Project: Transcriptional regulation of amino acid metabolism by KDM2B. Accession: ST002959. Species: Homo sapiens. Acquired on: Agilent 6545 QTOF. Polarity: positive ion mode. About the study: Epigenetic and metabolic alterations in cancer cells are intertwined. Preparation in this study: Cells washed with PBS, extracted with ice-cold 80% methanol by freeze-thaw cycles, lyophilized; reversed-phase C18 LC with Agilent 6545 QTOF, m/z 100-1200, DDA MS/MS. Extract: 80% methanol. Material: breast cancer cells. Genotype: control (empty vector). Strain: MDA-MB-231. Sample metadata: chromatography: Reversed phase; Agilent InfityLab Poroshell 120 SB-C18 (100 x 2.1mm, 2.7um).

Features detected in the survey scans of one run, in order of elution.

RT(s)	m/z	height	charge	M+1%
834	107.049	3.7e5	-	-
834	163.132	2.2e5	-	-
835	254.175	1.0e6	-	-
835	225.090	5.2e5	-	-
835	537.219	3.5e5	1	26
835	520.192	2.4e5	1	29
835	352.080	2.3e5	1	24
835	205.122	1.6e5	-	-
835	282.169	4.0e5	-	-
837	243.195	4.0e5	-	-
837	285.289	9.1e5	1	16
837	201.127	5.1e5	-	-
837	169.085	2.4e5	-	-
838	260.185	4.3e5	-	-
839	284.185	5.4e5	-	-
839	235.132	4.1e5	-	-
839	271.273	3.1e5	-	-
839	298.273	1.7e5	-	-
840	338.159	3.4e5	1	16
840	197.153	2.9e5	-	-
840	227.200	2.9e5	-	-
840	215.164	1.8e5	-	-
841	186.221	5.8e5	-	-
841	289.237	2.4e5	-	-
841	314.195	1.8e5	-	-
841	240.195	1.6e5	-	-
842	277.200	8.3e5	-	-
842	322.258	3.5e5	-	-
842	280.188	1.9e5	-	-
842	153.091	1.6e5	-	-
843	285.205	4.2e5	-	-
843	271.190	3.0e5	-	-
843	318.227	2.2e5	-	-
844	301.284	6.7e5	-	-
844	316.247	1.7e5	-	-
845	114.055	2.8e5	-	-
846	357.310	2.5e5	-	-
847	332.148	1.5e6	1	18
847	315.122	9.0e5	1	16
847	270.315	7.5e5	-	-
847	360.179	5.3e5	1	21
847	346.309	4.0e5	1	27
848	288.195	2.4e5	-	-
849	262.200	1.6e6	1	15
849	273.205	1.6e6	-	-
849	259.189	7.9e5	-	-
849	245.174	7.7e5	-	-
849	277.179	7.3e5	-	-
849	433.330	3.4e5	-	-
849	267.156	2.9e5	-	-
849	256.263	2.4e5	-	-
849	294.206	1.1e6	1	18
849	221.116	9.4e5	1	14
849	129.127	4.7e5	-	-
849	322.237	3.4e5	1	22
850	253.179	3.1e5	-	-
850	318.300	2.4e5	1	25
850	450.270	1.8e5	-	-
851	426.132	8.9e5	1	30
851	114.091	2.7e5	-	-
852	265.179	6.1e5	1	19
852	135.080	4.0e5	-	-
852	203.142	1.6e5	-	-
852	191.142	3.3e5	-	-
853	209.153	4.5e5	-	-
853	280.187	2.3e5	-	-
853	313.236	2.1e5	-	-
854	226.180	1.6e6	-	-
854	199.169	9.4e5	-	-
854	251.127	8.1e5	-	-
854	111.117	5.1e5	-	-
854	217.179	3.8e5	-	-
854	177.054	2.2e5	-	-
854	198.185	1.7e5	-	-
856	488.300	2.8e5	1	33
856	255.195	1.6e5	-	-
856	533.326	7.8e5	1	36
856	252.172	2.4e5	-	-
858	219.174	2.2e5	-	-
859	373.273	1.9e5	-	-
859	220.146	1.6e5	-	-
859	246.206	1.7e5	-	-
861	287.140	5.5e5	-	-
861	304.167	2.9e5	-	-
862	288.289	5.4e5	-	-
862	114.055	2.6e5	-	-
863	414.285	2.0e5	-	-
863	322.164	3.9e5	1	18
864	359.242	2.4e5	-	-
866	392.253	6.0e5	1	23
866	409.280	5.6e5	1	22
866	437.312	2.0e5	1	23
866	426.320	3.7e5	1	33
867	260.185	3.0e5	-	-
867	338.232	2.3e5	1	19
867	229.143	2.1e5	-	-
868	287.221	3.2e5	-	-
868	213.185	3.1e5	-	-
869	225.196	5.6e5	-	-
869	288.195	2.3e5	-	-
869	215.164	1.8e5	-	-
870	185.153	5.4e5	-	-
870	167.142	2.4e5	-	-
870	202.180	2.2e5	-	-
871	254.211	1.0e6	-	-
871	317.279	4.8e5	-	-
872	291.100	1.6e6	1	20
872	348.238	1.8e5	-	-
872	331.210	1.6e5	-	-
873	375.300	2.8e5	-	-
873	370.258	2.6e5	-	-
873	267.267	2.1e5	-	-
873	407.112	1.9e5	-	-
874	350.077	3.3e5	1	20
874	227.200	1.8e5	-	-
875	437.030	4.7e5	1	22
875	233.153	1.7e5	-	-
875	153.127	1.7e5	-	-
875	271.226	4.2e5	-	-
875	191.179	1.8e5	-	-
875	209.190	1.7e5	-	-
876	478.264	2.9e5	1	26
877	310.201	1.5e6	1	19
877	265.179	2.6e5	-	-
877	338.232	2.0e5	-	-
878	245.174	3.0e5	-	-
878	259.189	3.0e5	-	-
878	282.205	2.8e5	-	-
878	443.111	2.3e5	1	29
878	277.109	2.2e5	-	-
878	154.049	2.0e5	-	-
879	261.180	3.7e5	-	-
879	274.273	2.9e5	-	-
880	95.086	3.7e5	-	-
880	193.158	2.8e5	-	-
880	227.211	2.5e5	-	-
880	111.080	2.0e5	-	-
880	183.174	1.6e5	-	-
880	347.326	1.6e5	-	-
880	243.195	9.8e5	-	-
880	296.219	3.6e5	-	-
880	210.185	2.7e5	-	-
880	239.211	2.2e5	-	-
880	332.279	1.7e5	-	-
882	309.205	6.5e5	-	-
882	336.105	3.3e5	1	20
882	221.153	1.9e5	-	-
882	233.189	9.1e5	-	-
882	355.149	6.6e5	1	18
882	442.279	6.4e5	1	25
882	256.226	2.5e5	-	-
882	372.176	2.1e5	-	-
882	399.121	2.0e5	1	42
882	302.268	1.8e5	-	-
882	139.111	1.7e5	-	-
883	430.887	7.5e5	1	9
883	447.914	5.8e5	-	-
883	449.911	4.7e5	-	-
883	428.890	3.9e5	-	-
883	445.917	2.9e5	-	-
883	114.091	2.6e5	-	-
883	434.881	2.4e5	-	-
883	451.907	2.0e5	-	-
883	279.231	1.9e5	-	-
883	475.945	1.7e5	-	-
884	257.210	1.0e6	-	-
884	236.221	2.9e5	-	-
885	260.221	3.3e5	-	-
885	219.195	3.1e5	-	-
885	236.073	5.1e5	-	-
885	311.232	2.9e5	1	15
885	191.179	2.6e5	-	-
885	153.127	2.1e5	-	-
885	209.190	1.8e5	-	-
885	404.300	1.7e5	-	-
885	270.278	1.7e5	-	-
886	239.163	2.9e5	-	-
887	294.206	8.7e5	-	-
887	271.132	7.0e5	-	-
887	269.258	4.4e5	-	-
887	299.220	2.7e5	-	-
887	221.116	2.6e5	-	-
887	302.231	2.5e5	-	-
888	285.205	3.7e5	-	-
888	262.200	3.4e5	-	-
888	289.085	2.4e5	-	-
888	322.237	2.0e5	-	-
889	376.269	5.8e5	1	20
889	310.201	3.9e5	-	-
889	267.194	3.6e5	1	17
889	247.190	1.6e5	-	-
889	359.241	2.6e5	-	-
890	211.169	4.0e5	1	15
891	335.195	2.3e5	1	37
891	320.242	2.2e5	-	-
891	352.222	2.1e5	-	-
892	287.220	4.4e5	-	-
892	142.159	1.6e5	-	-
892	483.142	1.1e6	1	33
892	276.216	3.8e5	-	-
892	272.258	2.7e5	-	-
892	273.205	1.8e5	-	-
894	322.200	2.2e5	-	-
894	220.205	4.7e5	-	-
894	297.242	3.2e5	-	-
896	291.195	3.3e5	-	-
896	253.143	2.0e5	-	-
897	302.305	1.2e6	1	19
897	283.274	3.4e5	-	-
897	297.289	3.5e5	-	-
897	354.284	3.0e5	-	-
897	333.118	1.7e5	-	-
898	272.221	2.6e5	-	-
899	421.127	3.6e5	1	25
899	127.039	1.6e5	-	-
900	161.096	1.6e6	1	12
900	203.106	1.2e6	1	16
900	294.206	1.1e6	-	-
900	221.116	9.5e5	1	15
900	322.237	4.4e5	1	18
900	240.232	4.3e5	-	-
900	238.143	2.7e5	-	-
901	332.118	7.9e5	-	-
901	239.211	7.7e5	-	-
901	293.173	4.0e5	-	-
901	310.201	2.3e5	-	-
901	223.063	7.1e5	-	-
901	344.104	6.9e5	1	18
901	372.135	6.5e5	1	22
901	219.174	1.8e5	-	-
902	242.283	1.3e6	-	-
902	313.236	3.6e5	-	-
902	358.294	1.6e5	-	-
903	269.258	1.4e6	-	-
903	186.185	1.4e6	-	-
903	334.222	1.6e5	-	-
904	166.984	8.0e5	-	-
904	270.242	4.8e5	-	-
904	163.132	1.8e5	-	-
904	322.200	3.9e5	1	22
905	298.346	1.4e6	1	24
905	470.274	8.8e5	1	28
905	305.174	8.2e5	1	19
905	404.264	2.5e5	-	-
905	350.231	1.7e5	-	-
906	234.161	7.6e5	-	-
906	318.300	7.3e5	-	-
906	336.104	2.0e5	-	-
906	301.177	9.2e5	1	15
906	620.362	2.5e5	1	38
906	310.237	2.1e5	-	-
906	379.120	2.0e5	-	-
907	365.140	4.1e5	1	20
908	304.247	2.4e5	-	-
908	485.123	2.2e5	-	-
909	362.253	5.7e5	1	19
909	345.227	4.9e5	-	-
909	315.092	2.2e5	-	-
909	483.143	1.7e5	1	46
910	227.200	4.5e5	-	-
910	262.237	2.0e5	-	-
910	319.294	1.6e5	-	-
910	286.237	2.0e5	-	-
911	374.341	2.5e5	-	-
911	853.225	1.9e5	-	-
912	449.098	4.7e5	1	27
912	472.175	3.8e5	1	35
912	527.042	3.5e5	1	31
913	127.073	1.8e5	-	-
914	329.315	1.6e5	-	-
915	114.055	2.4e5	-	-
915	262.201	1.6e5	-	-
915	272.258	1.9e5	-	-
916	330.263	4.1e5	1	26
916	225.184	3.7e5	-	-
916	295.226	3.0e5	-	-
916	171.989	2.2e5	-	-
916	515.551	2.1e5	-	-
916	207.174	1.6e5	-	-
917	557.406	1.3e6	1	31
917	301.188	1.2e6	-	-
917	352.295	9.1e5	1	20
917	536.477	8.9e5	1	35
917	163.111	5.1e5	-	-
917	366.274	4.6e5	1	17
917	379.130	4.3e5	-	-
917	284.294	4.2e5	-	-
917	241.227	2.4e5	-	-
917	299.257	2.3e5	-	-
917	317.268	2.2e5	-	-
917	285.205	2.1e5	-	-
917	363.158	1.6e5	-	-
917	127.039	1.6e5	-	-
917	302.231	1.6e5	-	-
918	191.085	9.1e5	-	-
918	291.195	6.7e5	1	20
918	221.116	6.5e5	1	13
918	147.044	1.8e5	-	-
918	172.988	1.8e5	-	-
919	256.263	7.0e5	-	-
919	294.242	2.2e5	-	-
920	273.205	6.5e5	-	-
920	276.216	2.3e5	-	-
921	216.195	2.4e5	-	-
923	297.289	9.3e5	1	21
923	297.082	7.2e5	-	-
923	411.122	2.7e5	1	23
923	300.288	2.2e5	1	22
924	311.305	4.6e5	1	23
925	271.226	1.2e6	1	16
925	257.210	9.9e5	-	-
925	498.269	7.8e5	1	27
925	259.189	7.6e5	1	16
925	274.237	4.3e5	1	16
925	302.268	2.1e5	-	-
926	343.153	6.6e5	1	22
926	115.075	4.5e5	-	-
926	413.229	3.7e5	1	24
926	458.179	1.2e6	1	22
926	360.179	8.8e5	1	21
926	388.211	2.6e5	1	22
929	362.289	3.3e5	1	21
929	327.252	2.1e5	-	-
929	290.232	3.8e5	-	-
930	221.153	8.2e5	1	14
930	301.236	3.5e5	-	-
930	447.281	2.2e5	2	53
930	287.221	1.7e5	-	-
931	443.111	3.9e5	1	28
931	497.159	2.2e5	-	-
931	346.257	1.6e5	-	-
931	307.200	1.3e6	1	15
931	209.153	3.4e5	-	-
931	452.320	2.5e5	1	34
931	469.296	1.9e5	2	32
932	426.320	8.2e5	1	23
932	325.320	4.4e5	1	23
932	373.273	1.6e5	-	-
933	471.106	4.2e5	1	34
933	343.192	2.1e5	-	-
933	229.199	7.2e5	-	-
933	162.989	6.6e5	-	-
933	269.210	2.5e5	-	-
933	281.246	1.7e5	-	-
934	284.294	3.0e5	-	-
935	243.195	5.4e5	-	-
936	431.384	8.1e5	1	29
936	375.219	6.2e5	-	-
936	215.182	1.9e5	-	-
936	173.132	1.6e5	-	-
936	198.185	1.6e5	-	-
936	324.215	1.6e6	1	20
936	241.227	4.1e5	-	-
936	301.140	2.8e5	-	-
936	352.248	1.7e5	-	-
937	286.237	5.5e5	1	20
937	150.026	2.7e5	-	-
938	323.232	2.8e5	-	-
938	256.263	1.6e5	-	-
938	205.085	1.1e6	1	14
938	330.169	1.0e6	1	23
938	386.232	3.5e5	1	21
938	335.124	2.8e5	-	-
938	316.284	1.8e5	-	-
939	334.294	2.0e5	-	-
940	274.273	2.7e5	-	-
940	394.269	1.7e5	-	-
940	426.319	1.6e5	-	-
940	284.258	1.6e5	-	-
941	329.183	9.9e5	-	-
941	306.193	5.0e5	-	-
941	407.125	3.0e5	-	-
941	264.195	2.6e5	-	-
941	270.242	1.6e5	-	-
942	269.246	7.1e5	-	-
942	315.252	4.7e5	-	-
942	297.242	2.8e5	-	-
943	286.273	4.3e5	-	-
943	507.142	2.2e5	1	37
943	285.242	1.7e5	-	-
943	443.111	2.9e5	-	-
943	289.236	2.3e5	-	-
944	303.205	1.7e5	-	-
944	301.140	1.6e5	-	-
945	253.227	1.2e6	1	17
945	114.055	2.4e5	-	-
945	239.200	2.1e5	-	-
945	335.232	2.0e5	-	-
945	325.220	1.6e5	-	-
945	300.253	1.7e5	-	-
946	469.127	3.5e5	1	30
947	241.215	3.1e5	-	-
947	330.263	2.4e5	-	-
948	326.377	1.0e6	1	25
948	461.077	4.0e5	1	28
948	261.184	2.2e5	-	-
949	404.300	1.9e5	-	-
949	436.326	1.7e5	1	26
950	236.073	5.1e5	-	-
950	453.367	2.0e5	1	45
